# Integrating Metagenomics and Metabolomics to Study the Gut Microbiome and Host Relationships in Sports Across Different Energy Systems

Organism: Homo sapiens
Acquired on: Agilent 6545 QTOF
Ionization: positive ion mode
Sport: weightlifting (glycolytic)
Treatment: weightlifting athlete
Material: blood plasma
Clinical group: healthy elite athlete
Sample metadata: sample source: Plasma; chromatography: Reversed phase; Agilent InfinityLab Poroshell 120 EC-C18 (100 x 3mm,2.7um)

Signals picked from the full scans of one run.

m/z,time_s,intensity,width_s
425.366,774,2.1e3,6
922.464,774,1.2e3,12
74.937,774,1.2e3,26
424.363,775,4.2e3,7
407.337,775,2.8e3,8
547.232,775,2.4e3,5
824.550,775,1.4e3,8
387.367,775,1.2e3,4
125.000,776,6.5e3,5
646.279,776,5.9e3,5
506.361,776,4.4e3,5
623.291,776,4.0e3,4
104.107,776,3.8e3,7
487.281,776,3.1e3,4
626.297,776,3.1e3,5
606.287,776,2.4e3,6
662.253,776,2.0e3,4
240.100,776,1.8e3,4
869.373,776,1.7e3,5
797.530,776,1.7e3,15
346.009,776,1.6e3,71
613.259,776,1.4e3,5
756.605,776,1.1e3,13
787.660,777,2.7e3,12
259.170,777,1.9e3,6
798.536,777,1.7e3,16
891.356,777,1.4e3,4
752.560,777,1.2e3,17
551.395,777,1.2e3,7
167.994,777,2.3e3,4
368.426,777,1.2e3,4
271.319,779,1.6e3,22
161.096,779,1.3e3,14
57.070,779,1.3e3,24
881.501,779,1.1e3,13
141.114,780,1.4e3,55
575.284,781,5.0e3,7
473.345,781,3.9e3,7
661.452,781,2.6e3,9
591.257,781,1.7e3,4
